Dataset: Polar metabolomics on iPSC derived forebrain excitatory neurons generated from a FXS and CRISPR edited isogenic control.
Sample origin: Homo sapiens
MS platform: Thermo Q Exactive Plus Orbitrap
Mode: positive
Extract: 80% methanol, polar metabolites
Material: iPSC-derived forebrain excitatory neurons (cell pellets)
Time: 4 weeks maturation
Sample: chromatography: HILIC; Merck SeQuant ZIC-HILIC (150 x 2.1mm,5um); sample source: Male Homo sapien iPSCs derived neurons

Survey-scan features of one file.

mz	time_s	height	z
164.093	236	1.1e5	-
118.082	236	8.9e4	-
271.074	236	8.8e4	-
157.134	236	7.9e4	-
113.082	236	6.0e4	-
176.093	236	5.8e4	-
180.113	236	5.4e4	-
183.149	236	5.4e4	-
185.128	236	4.8e4	-
196.108	236	4.7e4	-
224.164	236	3.6e4	-
84.081	238	1.3e5	-
191.029	238	4.4e4	-
232.119	238	4.1e4	-
124.112	238	2.8e4	-
85.029	239	9.8e4	-
82.066	239	3.3e4	-
296.052	239	3.3e4	-
187.098	241	4.6e4	-
278.248	241	3.6e4	-
733.556	241	3.2e4	-
96.064	242	4.5e4	-
187.108	242	4.1e4	-
270.243	242	2.8e4	-
182.048	243	1.1e5	-
209.102	243	8.5e4	-
124.040	243	5.4e4	-
200.165	243	4.0e4	-
438.379	243	2.8e4	-
72.081	245	4.6e5	-
118.123	245	1.5e5	-
217.118	245	7.8e4	-
233.152	245	6.5e4	-
156.981	245	5.2e4	-
133.076	245	4.9e4	-
164.107	245	4.6e4	-
172.169	245	3.6e4	-
85.029	246	1.2e5	-
214.108	246	6.7e4	-
194.129	246	5.5e4	-
236.128	246	5.0e4	-
192.088	246	4.3e4	-
206.067	246	4.0e4	-
183.113	246	3.9e4	-
147.055	246	3.6e4	-
106.112	246	3.5e4	-
103.076	246	3.0e4	-
156.102	248	8.5e4	-
143.118	248	8.0e4	-
238.180	248	4.3e4	-
231.084	248	4.2e4	-
232.164	249	8.8e4	-
173.081	249	6.7e4	-
217.104	249	4.5e4	-
256.093	251	9.4e4	-
663.452	251	4.1e4	-
141.983	251	4.0e4	-
226.180	251	3.6e4	-
222.099	251	3.4e4	-
279.159	252	1.4e5	-
166.975	252	6.0e4	-
261.110	252	4.1e4	-
118.090	254	7.2e4	-
208.181	254	4.1e4	-
259.190	255	6.3e4	-
212.084	255	5.0e4	-
110.097	255	4.7e4	-
178.072	255	4.4e4	-
252.025	255	4.4e4	-
132.089	255	4.3e4	-
151.061	255	4.2e4	-
163.087	255	3.7e4	-
105.066	255	3.2e4	-
146.060	255	3.1e4	-
212.033	256	9.9e4	-
234.918	256	4.5e4	-
218.103	256	4.3e4	-
212.106	256	3.8e4	-
240.170	256	3.5e4	-
268.104	258	3.9e5	1
257.149	258	1.2e5	-
83.086	258	5.2e4	-
264.196	258	4.6e4	-
185.092	258	4.5e4	-
82.066	258	3.9e4	-
197.103	258	3.2e4	-
238.199	258	2.6e4	-
87.056	259	1.5e5	-
206.117	259	8.8e4	-
164.930	259	4.8e4	-
116.082	259	3.9e4	-
302.196	259	3.6e4	-
74.061	261	2.0e5	-
144.927	261	1.0e5	-
145.105	261	6.3e4	-
163.075	261	4.1e4	-
107.049	261	3.3e4	-
226.107	262	5.3e4	-
203.184	262	3.6e4	-
211.180	262	3.1e4	-
